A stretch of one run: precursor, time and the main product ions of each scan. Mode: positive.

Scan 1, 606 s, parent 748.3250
455.2051/100 748.3201/65 713.2825/59 385.1625/22 731.2924/22 714.2854/14 456.2084/12 501.2103/8 732.2963/5 367.1522/4 483.2011/4

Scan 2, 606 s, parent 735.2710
401.1363/100 461.1567/81 337.1407/70 305.1143/60 565.2072/53 365.1355/53 419.1481/53 433.1622/52 479.1700/47 373.1431/44 333.1125/40 429.1335/35 447.1440/34 425.1559/32 347.1263/30 277.1187/26 443.1507/23 355.1541/23 415.1499/22 323.1256/22 383.1241/21 383.1465/21 402.1388/21 462.1594/20 391.1557/17 566.2121/16 434.1660/16 355.1317/16

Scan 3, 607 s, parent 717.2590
305.1145/100 277.1212/48 337.1407/44 333.1093/34 315.0976/21 365.1308/19 306.1180/18 401.1268/16 249.1259/15 334.1141/14 257.0793/14 278.1270/13 327.1348/13 355.1343/13 383.1253/13 277.1027/11 263.1069/11 373.1397/10 331.1293/10 259.1058/10 295.1309/10 309.1326/10 337.1121/9 313.1241/9 306.1282/8 347.1160/8 259.1160/8 347.1347/8

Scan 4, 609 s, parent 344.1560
302.1262/100 267.1341/66 301.1190/37 225.0870/18 303.1295/9 268.1376/5 210.0751/4 252.1221/4 224.0794/3

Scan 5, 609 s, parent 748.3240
385.1634/100 455.2043/66 339.1579/55 367.1518/33 501.2102/23 456.2098/18 307.1295/17 386.1643/17 483.1979/17 423.1776/15 325.1403/14 353.1367/12 519.2232/11 279.1367/10 340.1620/9 484.1999/8 437.1966/8 357.1682/7 579.2227/7 368.1524/7 241.1187/6 463.1736/6 335.1322/6 343.1451/5 483.2117/5 321.1517/5 549.2150/4 289.1213/4

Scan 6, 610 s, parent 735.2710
305.1176/100 401.1342/61 309.1455/54 295.1332/43 249.1275/40 333.1066/34 387.1500/29 415.1403/29 277.1213/28 405.1712/28 433.1657/28 331.1331/28 315.1378/27 313.1147/26 345.1470/24 383.1294/22 443.1357/21 279.0914/20 315.0963/20 357.1535/20 391.1595/20 327.1450/20 171.0784/20 303.0994/19 359.1700/19 306.1157/19 293.1139/19 323.1637/19

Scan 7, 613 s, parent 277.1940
149.1320/100 201.0426/66 235.1638/63 149.0197/63 161.1288/52 195.1324/45 161.1364/42 135.1154/40 175.1503/39 157.0983/39 147.1125/38 159.1134/37 145.0981/37 163.1473/34 173.1153/34 179.1109/30 259.1980/29 221.1321/27 219.1181/27 133.0979/27 207.1324/26 161.0912/25 189.1157/23 79.0532/23 260.1967/21 171.1197/20 235.1116/19 151.9253/18

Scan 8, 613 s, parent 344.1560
225.0870/100 301.1190/17 210.0757/15 302.1246/14 272.1159/7 196.0845/6 224.0784/6 226.0902/6 267.1342/6 181.0738/3

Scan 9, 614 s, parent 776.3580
305.1158/100 373.1433/86 401.1337/72 277.1214/72 295.1281/51 355.1292/51 249.1250/47 327.1338/46 419.1479/44 359.1247/42 263.1010/42 261.1205/40 415.1526/38 285.1214/37 345.1449/34 331.1314/31 337.1441/31 315.1000/30 429.1280/29 315.1349/26 433.1608/26 257.0819/26 211.0714/25 341.1109/25 317.1545/25 271.0981/24 313.1213/24 341.1324/23

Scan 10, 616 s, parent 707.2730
405.1667/100 527.2045/84 387.1592/73 465.1899/70 433.1629/64 423.1761/59 447.1788/59 569.2155/56 359.1620/52 419.1810/43 341.1524/42 345.1449/37 415.1505/33 327.1384/30 281.1519/28 369.1447/27 377.1719/27 437.1920/24 429.1693/22 373.1413/22 434.1644/22 545.2178/21 401.1719/20 448.1834/20 570.2197/19 587.2278/17 528.1982/17 387.1404/16

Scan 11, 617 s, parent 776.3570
401.1370/100 419.1475/74 433.1609/64 373.1428/61 305.1172/54 461.1610/43 479.1762/36 277.1208/36 365.1402/32 295.1332/31 337.1453/30 429.1289/29 447.1400/27 383.1315/27 329.1452/26 479.1591/25 420.1538/25 415.1534/24 345.1425/24 333.1114/24 391.1512/22 341.1137/22 357.1472/21 327.1349/21 355.1282/21 387.1272/20 451.1749/19 305.1051/19

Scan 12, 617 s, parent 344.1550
196.0843/100 181.0735/15 272.1140/11 169.0735/9 197.0873/7 168.0771/5 179.0590/5 167.0620/4 154.0636/4 167.0727/4 270.1016/4 166.0629/3 225.0857/3

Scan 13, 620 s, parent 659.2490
659.2496/100 585.2108/66 567.2004/63 417.1680/42 463.1734/39 403.1504/27 445.1629/22 489.1895/20 539.2076/19 586.2136/19 603.2198/16 568.2047/15 357.1477/11 435.1774/8 464.1805/7 604.2241/7 339.1552/7 473.1570/7 418.1689/7 540.2078/6 490.1913/5 541.2194/5 325.1406/5 367.1527/5 369.1322/5 404.1512/5 389.1364/5 481.1867/4

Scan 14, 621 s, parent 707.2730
345.1458/100 327.1346/92 331.1323/64 317.1505/55 359.1678/43 415.1573/40 299.1390/38 315.1322/38 405.1714/35 267.0979/34 281.1468/33 285.1210/32 263.1027/31 283.0942/29 326.1334/28 279.1188/27 227.1049/27 369.1344/27 405.1607/27 309.1362/27 311.1245/25 221.1307/24 373.1402/24 269.1154/23 331.1629/23 309.1151/23 235.1108/23 373.1268/22

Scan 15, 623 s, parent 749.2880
569.2173/100 587.2279/38 465.1890/36 447.1785/25 689.2588/21 570.2198/21 483.2002/10 588.2308/9 466.1934/8 690.2651/6 433.1619/6 527.2084/6 647.2494/5 405.1655/4 419.1850/4 551.2039/4 525.2056/4 749.2805/4 387.1560/3 571.2238/3 448.1831/3 351.1538/3

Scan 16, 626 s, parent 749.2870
569.2164/100 465.1889/37 587.2267/34 447.1787/26 689.2616/22 570.2211/20 588.2307/9 483.1984/8 466.1928/6 433.1628/6 647.2474/6 690.2661/5 527.2058/5 405.1666/4 448.1827/4 419.1820/4 423.1760/3 629.2359/3 525.2104/3

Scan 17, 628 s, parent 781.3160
337.1395/100 277.1205/88 305.1151/62 323.1240/61 263.1039/60 373.1403/57 401.1342/51 281.1135/46 295.1296/45 359.1244/44 331.1318/43 433.1604/40 253.1199/38 249.1243/36 365.1386/36 341.1160/35 345.1462/32 383.1257/31 391.1517/30 313.1202/30 419.1464/26 355.1562/26 285.1240/25 309.1458/24 505.1884/24 383.1477/23 271.0967/23 461.1631/23

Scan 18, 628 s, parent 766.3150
249.1265/100 341.1477/79 265.1145/78 281.1161/76 345.1454/75 273.1194/64 299.1382/58 277.1186/54 251.1016/54 259.1085/50 263.1049/50 264.1133/49 235.1004/48 369.1450/47 287.1349/47 306.1187/46 278.1211/45 318.1534/45 325.1256/45 317.1473/43 331.1276/43 223.1099/42 329.1508/40 363.1606/40 296.1372/39 319.0826/39 373.1470/38 307.1236/37

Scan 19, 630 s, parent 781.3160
601.2071/100 745.2875/73 505.1845/37 461.1577/37 619.2179/31 583.1967/31 685.2658/30 487.1727/23 661.2289/21 746.2901/21 602.2106/19 479.1686/19 703.2766/17 539.1915/12 589.2435/9 365.1361/9 686.2687/9 383.1462/8 620.2203/7 565.1846/7 433.1629/6 584.1985/6 506.1888/6 462.1614/6 497.1802/6 704.2809/6 662.2317/5 679.2402/5

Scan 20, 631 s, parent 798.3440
277.1196/100 305.1143/79 263.1044/69 295.1266/60 253.1201/59 249.1253/56 337.1427/51 327.1356/47 373.1409/37 323.1275/37 355.1311/35 401.1341/32 359.1247/32 313.1201/31 235.1069/31 345.1440/29 281.1120/26 259.1112/26 289.1208/26 331.1279/26 323.1101/23 303.1367/23 355.1517/23 309.1447/19 249.0916/19 391.1602/19 285.1243/19 315.1351/19

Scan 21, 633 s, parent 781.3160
781.3102/100 763.2989/38 745.2883/31 764.3022/12 746.2913/8 685.2649/1 765.3047/1

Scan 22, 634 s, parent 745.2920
461.1578/100 401.1365/78 337.1417/66 365.1372/57 305.1135/43 373.1427/42 383.1251/36 433.1639/36 443.1452/33 323.1247/31 415.1508/31 479.1699/29 391.1512/29 429.1295/27 345.1456/24 357.1068/23 419.1459/22 355.1307/22 462.1631/21 383.1472/20 105.0317/18 402.1407/18 347.1255/16 359.1253/16 601.2073/16 277.1199/15 333.1075/15 387.1186/15

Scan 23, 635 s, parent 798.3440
277.1175/100 263.1035/96 305.1137/77 249.1211/53 253.1171/48 345.1448/47 295.1309/46 281.1178/45 401.1347/44 355.1420/44 373.1459/43 331.1309/43 337.1410/41 341.1145/39 235.1085/38 327.1354/37 383.1219/32 267.1356/31 373.1289/30 323.1240/30 277.1284/30 289.1203/29 309.1458/29 309.1149/29 105.0317/29 259.1085/28 359.1213/28 199.0713/26

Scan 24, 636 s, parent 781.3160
781.3100/100 763.2989/32 745.2882/24 764.3018/8 746.2904/6 741.2749/1 685.2653/1

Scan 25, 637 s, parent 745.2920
401.1349/100 337.1420/95 461.1584/84 365.1361/81 383.1299/76 373.1418/71 415.1498/48 359.1245/46 305.1140/45 433.1612/44 479.1673/39 429.1345/38 391.1531/37 505.1823/34 323.1257/33 462.1612/33 402.1368/31 345.1442/30 443.1487/29 333.1108/28 419.1442/27 387.1172/26 461.1410/24 351.1210/24 383.1498/24 355.1531/23 339.1432/22 392.1557/22

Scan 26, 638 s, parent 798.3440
305.1126/100 277.1198/89 373.1443/83 337.1401/82 461.1572/80 505.1752/78 263.1041/76 433.1657/69 401.1328/68 295.1323/65 281.1133/64 365.1349/55 357.1350/49 391.1498/47 479.1706/45 323.1202/43 415.1508/41 295.1178/39 429.1305/38 345.1389/36 291.0956/35 387.1602/34 313.1270/34 433.1483/34 323.1332/33 757.2470/33 327.1365/32 338.1412/32

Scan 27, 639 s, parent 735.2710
277.1185/100 263.1047/88 249.1249/81 313.1191/62 253.1180/54 305.1138/49 331.1323/41 235.1104/38 259.1093/35 287.1053/34 281.1155/32 285.1263/31 299.1068/30 291.0984/29 289.1178/28 261.1248/28 295.1316/27 355.1302/27 262.0957/26 199.0720/25 303.1324/24 275.1037/22 267.1361/21 207.1138/21 201.0526/21 261.0872/20 323.1300/20 161.0563/20

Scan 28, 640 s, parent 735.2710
717.2570/100 735.2674/65 718.2595/27 657.2336/8 675.2446/6

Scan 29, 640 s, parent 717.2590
461.1585/100 583.1964/29 601.2060/27 503.2263/25 443.1479/19 462.1618/19 479.1695/17 565.1848/16 365.1334/14 487.1748/13 383.1440/12 401.1351/10 357.1096/8 445.1642/8 480.1693/7 513.1910/7 602.2083/7 415.1534/7 433.1646/6 584.1999/6 337.1357/6 657.2328/6 373.1389/5 429.1302/5 504.2301/5 419.1462/5 469.1681/5 717.2612/5

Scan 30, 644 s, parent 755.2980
381.1308/100 353.1347/51 293.1149/50 555.1852/47 321.1084/41 335.1281/41 477.1507/41 363.1215/32 459.1450/31 481.1829/29 303.0995/26 307.1312/25 349.1069/23 427.1179/21 399.1206/20 431.1490/19 495.1629/19 371.1386/18 445.1266/17 435.1740/17 339.1167/17 322.1099/13 449.1565/13 482.1837/12 265.1189/12 453.1877/12 389.1342/12 382.1411/12

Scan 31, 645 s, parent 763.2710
277.1212/100 337.1405/91 305.1154/85 263.1030/61 323.1249/57 401.1342/50 249.1242/47 383.1251/46 365.1387/46 373.1436/45 345.1442/44 355.1291/42 295.1299/40 291.0990/40 331.1306/36 313.1183/36 359.1242/35 319.1298/33 461.1576/33 327.1355/31 287.1021/30 105.0322/27 278.1216/24 351.1222/24 309.1473/24 341.1161/23 289.1208/22 347.1244/21

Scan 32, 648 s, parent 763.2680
461.1579/100 365.1357/94 337.1414/75 401.1375/46 443.1481/39 433.1609/38 479.1697/34 383.1473/33 305.1154/32 415.1501/30 419.1451/27 323.1275/25 373.1402/24 462.1634/21 429.1287/19 277.1205/18 366.1403/17 355.1524/17 338.1429/17 383.1256/17 319.1304/16 347.1204/15 487.1766/14 309.1449/13 263.1035/13 441.1681/13 333.1111/12 583.1959/12

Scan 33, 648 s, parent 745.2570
277.1196/100 305.1154/87 337.1446/46 263.1028/42 323.1254/41 319.1325/34 291.1003/32 249.1258/29 401.1372/27 259.1098/27 295.1293/27 365.1340/26 355.1299/25 307.1302/25 327.1302/25 309.1466/25 339.1583/23 373.1418/23 383.1241/22 345.1430/21 287.1024/20 278.1239/19 337.1271/19 235.1122/19 305.1024/18 306.1223/18 199.0718/17 285.1260/17

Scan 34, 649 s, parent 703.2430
259.1065/100 259.1160/45 263.1042/37 245.0913/37 231.1123/33 277.1198/31 305.1173/30 299.1049/29 341.1102/28 313.1195/24 261.1254/24 331.1287/23 260.1135/21 285.1306/20 315.1330/19 275.1020/19 287.1369/18 359.1231/18 327.1331/18 315.0984/17 287.1072/17 272.1153/16 273.0876/16 271.1074/16 235.1094/15 303.1325/15 289.1122/15 219.1132/13

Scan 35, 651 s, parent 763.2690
745.2523/100 461.1597/80 703.2433/66 583.1968/37 365.1368/34 643.2220/31 746.2531/31 661.2285/28 462.1608/21 704.2475/17 443.1459/17 565.1865/16 479.1682/15 469.1609/15 487.1726/14 685.2301/14 433.1629/14 521.1844/14 425.1586/13 625.2073/13 703.2182/12 601.2104/12 644.2213/12 547.1976/12 505.1840/11 337.1374/11 539.1910/11 662.2343/9

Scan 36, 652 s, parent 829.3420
461.1559/100 493.1862/88 391.1523/80 479.1686/75 433.1631/70 401.1354/64 383.1463/60 419.1466/49 373.1400/48 243.0992/45 415.1532/44 417.1643/40 289.1020/38 337.1359/36 285.1258/35 331.1140/33 331.1299/32 359.1273/31 451.1787/31 291.0807/30 462.1682/30 345.1459/30 385.1338/29 257.0753/29 149.0572/29 343.1196/29 493.2234/28 315.0812/28

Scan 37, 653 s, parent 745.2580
277.1195/100 263.1043/68 259.1043/47 305.1186/36 306.1115/30 235.1064/30 264.1128/29 278.1232/27 236.1198/26 313.1172/25 319.1163/25 287.1004/24 249.1275/24 291.0977/24 207.1137/24 285.1300/23 341.1145/23 217.0900/22 309.1127/22 299.1331/21 250.1295/21 295.1257/20 281.1147/20 315.1312/20 159.0752/20 239.0753/19 305.1072/19 299.1019/19

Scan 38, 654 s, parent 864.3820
769.3088/100 829.3312/70 770.3128/28 830.3346/19 593.2411/7 787.3118/6 771.3121/5 493.1873/4 831.3375/4 830.2949/3 787.3351/3

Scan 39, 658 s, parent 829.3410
769.3076/100 593.2379/67 493.1848/47 594.2397/29 770.3179/26 494.1908/20 575.2289/14 709.2806/14 461.1548/12 561.2039/12 511.1930/10 389.1264/10 433.1586/9 495.1928/9 535.1970/7 543.2043/6 710.2847/6 497.2217/6 635.2468/6 475.1818/5 751.3043/5 609.2352/5 451.1704/5 771.2942/5 562.2200/5 493.2274/5 575.2109/5 497.2054/5

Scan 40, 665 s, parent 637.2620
463.1721/100 637.2637/86 481.1844/70 563.2272/36 417.1664/29 545.2158/24 581.2401/21 403.1471/20 464.1779/20 445.1684/19 435.1779/18 482.1915/17 445.1513/16 467.2066/14 357.1460/13 385.1632/12 418.1664/11 403.1615/9 359.1619/9 564.2330/9 446.1601/8 369.1337/7 517.2299/7 404.1508/6 582.2388/6 385.1373/6 389.1422/6 465.1800/6

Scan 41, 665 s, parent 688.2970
473.2145/100 369.1685/49 474.2212/19 277.1229/13 387.1773/13 351.1568/10 455.2020/9 429.1946/9 291.1364/8 429.1776/7 465.1899/6 370.1660/6 337.1371/5 295.1351/5 370.1812/4 173.0585/4 352.1514/4 341.1722/4 388.1860/3 427.1959/3 337.1122/3

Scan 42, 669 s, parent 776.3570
461.1562/100 479.1681/68 579.2235/50 365.1364/39 383.1458/30 561.2143/26 337.1425/24 462.1597/20 497.1789/20 433.1626/19 539.1891/17 597.2322/17 465.1888/17 443.1480/16 480.1735/15 401.1381/13 483.1989/13 355.1523/13 419.1469/12 580.2260/10 373.1427/10 447.1438/9 723.3041/9 429.1375/9 543.2011/9 415.1522/9 562.2147/8 451.1736/7

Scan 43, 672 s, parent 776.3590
723.3038/100 724.3068/31 741.3145/15 579.2227/8 663.2806/6 681.2927/5 742.3172/4 725.3106/3 597.2335/3 561.2114/3 639.2440/3

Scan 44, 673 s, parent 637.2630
357.1459/100 361.1389/63 343.1280/52 261.1234/40 289.1242/28 303.1310/26 375.1544/23 265.1213/23 263.0997/22 235.1058/22 315.1311/21 331.1309/20 253.1209/20 287.1411/19 249.1225/19 277.1212/17 329.1159/17 345.1442/17 403.1548/16 285.1279/16 313.1452/16 311.1419/16 327.1301/16 307.1283/16 223.1089/15 359.1611/15 283.1313/15 161.0554/15

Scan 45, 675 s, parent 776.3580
461.1583/100 479.1692/63 579.2234/41 365.1362/32 383.1456/24 337.1411/18 561.2118/18 433.1631/17 539.1910/16 462.1611/13 497.1801/13 465.1891/13 401.1350/10 483.1996/10 443.1473/10 580.2244/9 480.1729/9 597.2323/9 723.3024/9 451.1737/8 419.1473/8 373.1613/8 355.1514/6 415.1513/6 567.2588/6 391.1515/5 447.1424/5 323.1259/4

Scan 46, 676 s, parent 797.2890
797.2796/100 503.1441/5 327.1230/5 263.1387/5 603.2136/5 313.1134/4 429.1283/4 293.0414/4 375.1557/4 535.1272/4 309.1549/3 457.0337/3 534.9192/3 287.1042/3 299.1138/3 451.1740/3 766.3206/3 340.0815/3 291.0926/3 343.1292/3 413.1207/3 259.1118/3 301.1170/3 355.0866/3 431.1595/3 588.0458/3 220.1369/3 415.1697/3

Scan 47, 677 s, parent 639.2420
253.1178/100 201.0516/74 211.0731/67 207.1142/57 165.0670/44 277.1161/43 235.1090/42 271.1368/39 263.1034/38 253.1281/37 249.1239/37 313.1198/36 248.0844/34 225.1216/33 259.1089/31 249.0873/30 161.0588/30 254.1180/29 196.0830/29 239.0996/28 153.0669/27 197.0934/27 261.0891/27 285.1192/26 221.0869/25 234.0968/25 210.0964/25 193.0627/24

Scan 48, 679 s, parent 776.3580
723.3038/100 724.3071/37 741.3141/20 579.2225/10 663.2815/9 681.2927/7 742.3176/5 561.2119/4 725.3092/4 597.2336/4 639.2449/3

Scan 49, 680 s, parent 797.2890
797.2917/100 357.1101/24 302.0519/14 319.1338/11 337.1434/10 587.3714/10 400.0610/10 433.1609/10 249.0956/9 401.1487/8 491.9451/8 539.1765/8 243.0693/7 355.1325/7 404.1596/7 448.0775/7 173.0867/7 269.0821/7 301.1734/7 375.1532/7 444.1777/7 759.2748/7 249.9833/7 319.1078/7 383.0491/7 470.1552/7 161.0541/6 273.1211/6

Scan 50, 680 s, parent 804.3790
277.1176/100 305.1153/64 317.1133/53 323.1221/47 289.1193/42 331.1336/40 319.1301/39 335.1265/36 261.1267/34 373.1383/32 263.0987/32 273.1265/30 401.1314/30 199.0724/30 290.1223/28 363.1218/28 295.1285/26 249.1281/26 293.1125/26 329.1047/26 227.0665/26 287.1049/25 278.1241/25 263.1118/25 347.1236/23 337.1440/23 253.1195/23 175.0372/22

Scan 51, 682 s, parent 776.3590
461.1582/100 479.1690/61 579.2221/39 365.1362/35 383.1469/23 561.2134/19 337.1415/18 433.1619/17 462.1624/16 539.1902/16 465.1883/13 497.1788/12 483.2004/12 580.2266/11 443.1461/11 401.1367/11 480.1720/10 419.1487/10 597.2361/9 355.1507/9 429.1303/8 391.1546/8 567.2589/7 373.1420/7 451.1765/7 723.3002/6 373.1639/6 415.1534/6

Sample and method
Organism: Swietenia macrophylla
Acquired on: Xevo G2-S QTof
Preparation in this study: Leaves extracted with dichloromethane by ultrasound, cleaned on a C18 SPE cartridge, run on a BEH C18 column with a water/acetonitrile 0.1% formic acid gradient, Xevo G2-S QTof, ESI positive, DDA Top5.
Sample: method: UPLC Xevo G2-S QTof, ESI positive, DDA, BEH C18; material: leaves; extract: dichloromethane extract, C18 SPE cleaned
Study: Propagating annotations of molecular networks using isolated standard: The case study of the Swietenia macrophylla
